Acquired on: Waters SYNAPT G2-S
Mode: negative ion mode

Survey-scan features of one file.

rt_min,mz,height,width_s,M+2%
6.96,361.000,2.3e3,8,-
6.96,211.098,8.5e2,9,-
6.96,251.095,7.4e2,14,-
6.96,281.045,7.0e2,14,-
6.96,211.134,5.7e2,6,-
6.96,386.163,3.2e2,25,-
6.99,330.136,1.1e3,6,-
6.99,297.169,7.5e2,14,-
6.99,370.168,7.1e2,9,-
6.99,288.000,5.7e2,12,-
6.99,351.217,4.9e2,14,-
6.99,351.178,3.4e2,8,-
6.99,270.114,3.0e2,7,-
7.00,513.066,2.3e3,60,-
7.00,349.035,1.6e3,7,-
7.00,254.996,1.4e3,10,-
7.00,264.124,9.7e2,9,-
7.00,367.175,9.3e2,10,-
7.00,407.169,8.6e2,7,-
7.00,323.150,8.0e2,10,-
7.00,582.268,7.4e2,9,-
7.00,367.011,5.4e2,11,-
7.00,666.311,4.8e2,13,-
7.00,369.154,4.7e2,6,-
7.00,391.011,4.2e2,6,-
7.00,347.185,4.1e2,8,-
7.02,328.121,2.3e3,9,-
7.02,393.026,1.3e3,9,-
7.02,443.225,9.3e2,6,-
7.02,279.159,8.3e2,6,-
7.02,195.068,3.9e2,11,-
7.02,299.094,3.8e2,10,-
7.02,259.010,3.5e2,10,-
7.02,371.168,3.0e2,9,-
7.04,301.164,1.5e3,4,-
7.04,285.170,1.3e3,7,-
7.04,314.052,6.9e2,12,-
7.04,369.189,6.3e2,4,-
7.04,130.966,5.4e2,19,-
7.04,195.069,5.4e2,10,-
7.04,325.201,5.1e2,12,-
7.04,353.194,4.9e2,9,-
7.04,379.048,3.4e2,9,-
7.06,349.164,3.8e3,18,-
7.06,178.124,1.4e3,6,-
7.06,314.106,6.4e2,7,-
7.06,330.235,3.0e2,14,-
7.06,199.007,3.0e2,27,-
7.07,252.042,2.7e3,8,-
7.07,207.069,2.5e3,12,-
7.07,250.144,2.2e3,12,-
7.07,208.073,1.9e3,4,-
7.07,238.144,1.8e3,5,-
7.07,387.161,9.4e2,5,-
7.07,195.045,7.3e2,11,-
7.07,223.040,7.1e2,9,-
7.07,312.125,6.7e2,9,-
7.07,527.035,5.3e2,15,-
7.07,175.040,4.3e2,11,-
7.07,251.034,4.2e2,6,-
7.07,321.183,4.0e2,10,-
7.09,957.493,4.5e3,3,-
7.09,256.155,1.3e3,4,-
7.09,253.049,9.2e2,23,-
7.09,307.165,4.4e2,5,-
7.09,588.207,4.2e2,31,-
7.09,394.030,3.7e2,6,-
7.09,322.114,3.6e2,7,-
7.09,291.122,3.6e2,26,-
7.11,365.161,4.9e3,3,-
7.11,377.032,1.8e3,7,-
7.11,308.125,1.5e3,4,-
7.11,262.107,1.4e3,6,-
7.11,441.210,1.1e3,5,-
7.11,294.109,4.5e2,7,-
7.11,327.049,4.5e2,8,-
7.11,180.912,3.8e2,47,-
7.11,267.029,3.6e2,21,-
7.11,295.119,3.5e2,12,-
7.11,173.998,3.1e2,23,-
7.12,407.005,3.3e3,9,-
7.12,364.995,2.9e3,12,-
7.12,169.123,2.7e3,3,-
7.12,285.039,2.5e3,12,-
7.12,350.167,1.0e3,17,-
7.12,252.123,8.6e2,7,-
7.12,309.206,6.7e2,6,-
7.12,297.075,6.0e2,7,-
7.12,283.025,5.1e2,10,-
7.12,239.034,3.5e2,12,-
7.12,356.153,3.1e2,17,-
7.12,297.038,3.0e2,16,-
7.14,270.170,4.3e3,5,-
7.14,496.270,3.6e3,8,13
7.14,295.154,2.9e3,6,-
7.14,309.133,2.1e3,13,-
7.14,268.155,1.7e3,6,-
7.14,619.306,6.3e2,7,-
7.14,367.209,4.1e2,19,-
7.14,332.152,4.0e2,5,-
7.14,251.148,3.9e2,9,-
7.14,345.135,3.1e2,19,-
7.17,284.031,3.4e3,11,-
7.17,195.139,3.3e3,5,-
7.17,329.232,2.9e3,5,-
7.17,264.124,2.6e3,7,-
7.17,353.122,2.2e3,12,-
7.17,411.201,1.9e3,5,-
7.17,226.145,1.4e3,5,-
7.17,400.993,9.4e2,8,-
7.17,383.024,6.6e2,8,-
7.17,353.031,6.1e2,11,-
7.17,322.200,6.0e2,7,-
7.17,351.213,3.8e2,5,-
7.17,320.186,3.6e2,5,-
7.19,380.972,4.7e3,8,10
7.19,344.152,2.3e3,11,-
7.19,253.144,1.6e3,14,-
7.19,225.150,1.5e3,6,-
7.19,315.180,1.4e3,7,-
7.19,470.183,1.2e3,9,-
7.19,307.191,1.1e3,3,-
7.19,533.228,7.8e2,9,-
7.19,302.141,6.2e2,7,-
7.19,304.067,4.9e2,8,-
7.19,337.164,4.3e2,11,-
7.20,238.144,2.8e3,4,-
7.20,425.179,1.9e3,7,-
7.20,174.956,9.5e2,61,-
7.20,411.976,9.4e2,74,-
7.20,263.128,9.4e2,9,-
7.20,439.157,7.7e2,5,-
7.20,407.168,7.0e2,7,-
7.20,301.017,6.9e2,9,-
7.20,413.035,4.2e2,7,-
7.20,909.441,4.1e2,7,-
7.20,376.995,4.1e2,8,-
7.20,264.129,3.3e2,14,-
7.20,319.154,3.2e2,8,-
7.22,294.170,1.1e3,6,-
7.22,461.252,7.1e2,4,-
7.22,405.152,6.4e2,3,-
7.22,415.233,4.1e2,4,-
7.22,353.200,4.1e2,10,-
7.24,333.190,2.8e3,4,-
7.24,243.159,1.9e3,4,-
7.24,290.142,1.8e3,11,-
7.24,292.154,9.5e2,3,-
7.24,393.154,8.3e2,7,-
7.24,348.182,4.0e2,6,-
7.24,551.245,3.6e2,9,-
7.26,270.170,2.9e3,4,-
7.26,342.136,2.9e3,19,-
7.26,228.160,2.3e3,6,-
7.26,377.231,6.4e2,5,-
7.26,313.060,5.6e2,22,-
7.26,262.109,3.4e2,4,-
7.26,368.152,3.3e2,10,-
7.26,387.144,3.0e2,7,-
7.27,240.160,1.6e3,5,-
7.27,349.037,1.4e3,7,-
7.27,400.083,5.3e2,8,-
7.27,499.175,4.8e2,15,-
7.27,347.023,3.0e2,11,-
7.29,283.059,6.1e2,5,-
7.29,223.170,4.8e2,5,-
7.29,422.978,4.6e2,4,-
7.29,500.224,4.4e2,7,-
7.29,392.990,4.2e2,11,-
7.29,323.184,3.4e2,14,-
7.31,226.145,5.0e3,8,-
7.31,413.179,3.8e3,6,-
7.31,252.160,2.5e3,5,-
7.31,365.194,2.3e3,6,-
7.31,329.105,2.1e3,8,-
7.31,243.160,2.1e3,6,-
7.31,309.100,1.5e3,14,-
7.31,253.107,9.7e2,6,-
7.31,313.110,7.2e2,8,-
7.31,481.169,5.9e2,13,-
7.31,265.143,5.4e2,10,-
7.31,359.164,4.9e2,9,-
7.32,408.281,2.7e3,4,-
7.32,311.184,1.1e3,7,-
7.32,279.159,8.4e2,10,-
7.32,358.132,7.4e2,9,-
7.32,624.316,6.7e2,9,-
7.35,593.291,3.4e3,7,-
7.35,541.026,1.3e3,57,-
7.35,183.102,1.2e3,10,-
7.35,359.061,9.0e2,10,-
7.35,353.105,7.3e2,8,-
7.35,484.981,3.5e2,6,-
7.35,368.029,3.3e2,8,-
7.37,413.216,1.1e3,7,-
7.37,270.051,9.4e2,10,-
7.37,369.189,6.7e2,8,-
7.37,403.188,3.5e2,10,-
7.37,263.003,3.1e2,10,-
7.39,264.124,4.3e3,4,-
7.39,491.153,2.6e3,3,-
7.39,275.095,1.3e3,14,-
7.39,953.435,6.7e2,9,-
7.39,343.046,4.0e2,14,-
7.40,793.340,3.6e3,3,-
7.40,227.129,2.3e3,3,-
7.40,377.195,1.1e3,5,-
7.40,233.119,1.0e3,5,-
7.40,319.116,8.8e2,6,-
7.40,808.316,7.9e2,4,-
7.40,567.253,5.2e2,8,-
7.40,474.084,5.0e2,14,-
7.40,353.232,3.1e2,12,-
7.40,183.139,3.0e2,7,-
7.40,173.997,3.0e2,33,-
7.42,1067.533,4.8e3,4,18
7.42,1113.538,3.4e3,5,22
7.42,447.236,1.3e3,7,-
7.42,193.087,1.1e3,9,-
7.42,637.294,5.8e2,7,-
7.42,499.219,3.7e2,8,-
7.42,267.159,3.2e2,9,-
7.42,386.165,3.1e2,7,-
7.42,319.191,3.0e2,4,-
7.44,381.190,8.0e2,4,-
7.46,333.006,1.5e3,69,-
7.46,273.029,5.2e2,7,-
7.46,357.189,4.9e2,3,-
7.46,383.205,3.8e2,19,-
7.46,236.095,3.0e2,11,-
7.47,361.164,1.1e3,9,-
7.47,367.174,8.0e2,7,-
7.47,547.012,6.9e2,67,-
7.47,499.170,5.4e2,11,-
7.47,403.174,5.4e2,12,-
7.47,311.149,4.8e2,9,-
7.47,362.166,4.5e2,5,-
7.49,351.053,4.0e3,8,10
7.49,453.172,1.3e3,3,-
7.49,277.144,1.2e3,6,-
7.49,296.096,6.4e2,14,-
7.49,111.009,3.6e2,11,-
7.49,527.023,3.1e2,16,-
7.51,1037.524,2.2e3,8,-
7.51,395.205,1.2e3,14,-
7.51,409.185,8.7e2,6,-
7.51,377.157,6.6e2,7,-
7.51,474.081,5.6e2,29,-
7.51,253.108,4.5e2,12,-
7.51,322.045,4.5e2,15,-
7.51,249.083,4.3e2,10,-
7.51,327.216,4.1e2,7,-
7.54,293.139,3.4e3,19,-
7.54,389.195,1.6e3,5,-
7.54,373.186,1.0e3,5,-
7.54,277.106,6.0e2,10,-
7.55,405.189,5.9e2,6,-
7.55,271.058,3.3e2,21,-
7.55,277.110,3.2e2,10,-
7.55,471.081,3.1e2,9,-
7.57,311.222,4.0e3,4,-
7.57,335.185,1.0e3,9,-
7.57,349.200,4.4e2,4,-
7.57,313.238,3.9e2,8,-
7.59,379.011,1.7e3,10,-
7.59,303.125,1.3e3,12,-
7.59,954.433,4.7e2,43,-
7.60,268.037,2.4e3,8,-
7.60,389.268,8.8e2,6,-
7.60,323.022,8.4e2,10,-
7.60,211.039,3.5e2,6,-
7.60,299.185,3.0e2,10,-
7.60,171.103,3.0e2,7,-
7.62,309.170,1.1e3,10,-
7.62,403.045,6.8e2,7,-
7.62,385.077,6.4e2,6,-
7.62,255.103,4.4e2,8,-
7.62,315.253,3.8e2,6,-
7.64,305.141,1.2e3,12,-
7.64,253.050,7.1e2,60,-
7.64,372.183,5.3e2,14,-
7.64,398.124,5.0e2,10,-
7.64,366.198,3.3e2,3,-
7.64,267.029,3.3e2,16,-
7.64,238.115,3.0e2,7,-
7.66,351.016,1.0e3,9,-
7.66,271.061,4.4e2,11,-
7.66,378.199,3.4e2,19,-
7.66,291.036,3.3e2,9,-
7.66,160.018,3.0e2,38,-
7.67,237.113,2.1e3,14,-
7.67,259.062,1.3e3,11,-
7.67,309.207,1.3e3,8,-
7.67,355.121,1.1e3,8,-
7.67,343.212,8.0e2,4,-
7.67,549.231,3.2e2,7,-
7.69,361.077,1.5e3,9,-
7.69,258.991,4.8e2,22,-
7.72,350.034,8.0e2,8,-
7.72,791.378,3.4e2,10,-
7.74,199.996,2.8e3,101,-
7.74,223.170,5.4e2,6,-
7.74,377.159,5.3e2,12,-
7.74,724.257,3.4e2,12,-
7.75,433.220,7.2e2,6,-
7.75,499.718,4.0e2,7,-
7.75,320.035,3.7e2,11,-
7.77,209.085,4.2e3,11,4
7.77,263.165,2.3e3,4,-
7.77,702.274,2.3e3,15,21
7.77,793.400,4.5e2,18,-
7.79,333.169,3.9e3,12,-
7.79,275.059,1.9e3,10,-
7.79,377.195,1.2e3,20,-
7.79,793.392,9.3e2,15,-
7.79,763.422,8.0e2,4,-
7.79,422.980,6.1e2,8,-
7.79,417.190,5.3e2,6,-
7.79,337.165,4.0e2,5,-
7.79,287.221,3.4e2,7,-
7.80,375.179,4.0e2,27,-
7.80,381.225,3.4e2,11,-
7.82,351.180,3.2e3,6,-
7.82,333.130,6.0e2,8,-
7.82,328.158,5.9e2,10,-
7.82,279.196,4.1e2,7,-
7.82,553.276,3.0e2,4,-
7.84,394.165,3.3e2,11,-
7.87,498.286,2.9e3,13,10
7.87,526.037,6.2e2,10,-
7.87,207.994,5.4e2,13,-
7.87,304.157,5.4e2,18,-
7.87,493.032,3.8e2,6,-
7.90,345.132,5.4e2,10,-
7.92,311.222,2.5e3,6,-
7.92,390.140,7.1e2,11,-
7.92,464.101,5.1e2,11,-
7.92,207.102,5.1e2,7,-
7.92,185.117,4.1e2,7,-
7.94,445.220,9.5e2,6,-
7.94,379.209,5.8e2,14,-
7.94,225.076,3.6e2,10,-
7.95,412.139,2.4e3,11,-
7.95,387.091,1.3e3,9,-
7.95,689.310,6.1e2,6,-
7.95,300.125,3.4e2,8,-
7.95,181.087,3.3e2,8,-
7.97,711.290,4.8e2,8,-
7.97,474.109,4.0e2,12,-
7.97,445.075,3.6e2,9,-
8.00,351.180,2.3e3,8,-
8.00,800.377,2.1e3,3,-
8.00,444.077,4.8e2,11,-
8.00,527.035,3.6e2,8,-
8.00,384.088,3.5e2,8,-
8.02,347.159,3.8e2,12,-
8.04,307.154,1.8e3,14,-
8.04,313.238,8.9e2,5,-
8.04,393.189,4.3e2,13,-
8.06,315.253,2.2e3,4,-
8.06,391.174,1.0e3,11,-
8.06,377.158,9.7e2,6,-
8.08,445.221,1.9e3,5,-
8.08,415.174,8.3e2,4,-
8.10,293.211,4.9e3,6,-
8.10,275.201,1.6e3,3,-
8.10,361.198,8.8e2,4,-
8.12,365.195,1.9e3,8,-
8.12,953.430,8.2e2,51,-
8.12,309.172,3.9e2,14,-
8.14,309.206,4.9e2,7,-
8.14,200.996,4.8e2,37,-
8.14,343.245,3.3e2,11,-
8.15,538.311,3.3e3,3,-
8.15,315.253,3.1e3,3,-
8.15,342.137,2.1e3,11,-
8.15,478.289,1.4e3,3,-
8.15,575.282,9.5e2,3,-
8.15,939.417,3.7e2,20,-
8.17,355.247,2.5e3,3,-
8.17,295.227,1.5e3,3,-
8.17,447.130,6.0e2,13,-
8.17,443.205,5.8e2,7,-
8.17,257.005,3.8e2,10,-
8.17,515.013,3.4e2,7,-
8.17,371.147,3.1e2,7,-
8.19,493.034,3.3e3,18,11
8.19,271.064,2.6e3,3,-
8.19,638.325,1.7e3,4,-
8.19,319.154,4.9e2,19,-
8.20,224.020,1.1e3,14,-
8.20,499.214,5.9e2,53,-
8.22,438.954,4.1e2,54,-
8.24,251.128,3.3e3,15,-
8.24,279.123,3.6e2,12,-
8.24,569.268,3.4e2,17,-
8.24,400.998,3.0e2,32,-
8.27,524.275,1.4e3,7,-
8.27,371.126,9.2e2,21,-
8.27,239.128,3.2e2,14,-
